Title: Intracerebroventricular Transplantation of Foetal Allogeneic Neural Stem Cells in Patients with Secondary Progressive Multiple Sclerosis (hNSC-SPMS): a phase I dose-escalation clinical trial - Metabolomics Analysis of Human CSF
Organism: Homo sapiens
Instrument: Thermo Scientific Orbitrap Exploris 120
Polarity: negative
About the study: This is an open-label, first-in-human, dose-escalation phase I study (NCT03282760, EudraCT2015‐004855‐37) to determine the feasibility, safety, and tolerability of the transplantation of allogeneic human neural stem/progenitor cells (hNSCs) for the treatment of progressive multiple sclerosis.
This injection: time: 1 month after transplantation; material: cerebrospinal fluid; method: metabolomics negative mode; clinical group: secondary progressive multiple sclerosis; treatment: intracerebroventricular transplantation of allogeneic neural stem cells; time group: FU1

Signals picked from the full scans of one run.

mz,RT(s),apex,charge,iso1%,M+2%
288.0439,115,4.3e5,-,-,-
278.0151,115,3.1e5,-,-,-
135.0452,115,3.0e5,-,-,-
201.1496,115,2.9e5,-,-,-
297.0472,115,2.5e5,-,-,-
280.0119,115,1.6e5,-,-,-
387.2024,115,9.2e4,-,-,-
155.0714,115,8.5e4,-,-,-
303.0027,115,7.3e4,-,-,-
122.0245,115,6.8e4,-,-,-
100.9336,115,1.7e5,-,-,-
375.0244,115,1.5e5,-,-,-
281.0096,115,1.1e5,-,-,-
302.0051,115,8.6e4,-,-,-
357.0138,115,7.7e4,-,-,-
359.1710,115,7.6e4,-,-,-
240.0592,116,1.1e6,-,-,-
300.0256,116,6.5e5,-,-,-
353.0136,116,5.8e5,1,14,49
74.9908,116,1.4e5,-,-,-
380.0327,116,1.2e5,-,-,-
167.0201,116,9.8e4,-,-,-
238.0980,116,9.1e4,-,-,-
418.3255,116,6.8e4,-,-,-
403.2521,116,6.5e4,-,-,-
150.0091,116,7.6e5,-,-,-
345.0498,116,4.0e5,-,-,-
91.0221,116,2.5e5,-,-,-
587.3081,116,1.8e5,-,-,-
309.1531,116,1.4e5,-,-,-
313.1145,116,1.3e5,-,-,-
273.0751,116,1.2e5,-,-,-
482.7562,116,1.1e5,-,-,-
193.0870,116,1.0e5,-,-,-
301.1293,116,1.0e5,-,-,-
870.5477,116,1.0e5,-,-,-
315.1450,116,8.9e4,-,-,-
144.9235,116,7.7e4,-,-,-
325.1658,116,7.1e4,-,-,-
89.0244,116,1.2e6,-,-,-
321.1196,116,9.7e5,-,-,-
297.0751,116,9.6e5,-,-,-
237.0984,116,7.3e5,1,10,-
262.0979,116,5.7e5,-,-,-
237.0620,116,2.7e5,-,-,-
308.1033,116,2.3e5,-,-,-
421.1483,116,2.0e5,-,-,-
177.0407,116,1.4e5,-,-,-
227.2017,116,9.3e4,-,-,-
116.0717,116,8.7e4,-,-,-
335.0212,116,7.9e4,-,-,-
269.2487,116,7.0e4,-,-,-
367.2618,116,6.3e4,-,-,-
227.0413,117,4.0e5,-,-,-
467.1235,117,1.6e5,-,-,-
74.9900,117,1.0e5,-,-,-
375.1660,117,9.2e4,-,-,-
361.1504,117,8.5e4,-,-,-
171.1390,117,8.2e4,-,-,-
136.8631,117,7.9e4,-,-,-
371.0839,117,7.0e4,-,-,-
358.9930,117,6.6e4,-,-,-
279.0126,117,7.3e5,-,-,-
269.0338,117,4.7e5,-,-,-
226.0072,117,4.6e5,-,-,-
227.0044,117,3.5e5,-,-,-
185.1183,117,3.0e5,-,-,-
227.0219,117,2.8e5,-,-,-
305.0316,117,2.2e5,-,-,-
523.2420,117,1.3e5,-,-,-
131.0350,117,1.2e5,-,-,-
269.2122,117,1.1e5,-,-,-
365.1403,117,9.2e4,-,-,-
331.1762,117,6.8e4,-,-,-
222.1211,117,5.2e5,1,16,-
522.2377,117,3.9e5,2,55,-
253.1445,117,3.9e5,1,23,-
461.1161,117,3.8e5,-,-,-
169.0870,117,1.9e5,-,-,-
295.0859,117,1.6e5,-,-,-
253.0933,117,1.4e5,-,-,-
267.1238,117,1.3e5,-,-,-
208.1055,117,1.1e5,-,-,-
209.1547,117,9.0e4,-,-,-
510.2375,117,9.0e4,-,-,-
329.1606,117,7.5e4,-,-,-
283.1039,117,6.2e5,1,10,-
359.0655,117,3.1e5,-,-,-
163.0401,117,8.3e4,-,-,-
197.1183,117,6.3e4,-,-,-
243.1602,118,4.0e5,-,-,-
182.9886,118,1.8e5,-,-,-
144.0455,118,8.8e4,-,-,-
66.0098,118,8.7e4,-,-,-
593.1222,118,8.3e4,-,-,-
581.1404,118,6.7e4,-,-,-
161.1003,118,5.2e5,-,-,-
143.1078,118,3.6e5,-,-,-
321.1745,118,9.9e4,-,-,-
301.0601,118,4.4e5,-,-,-
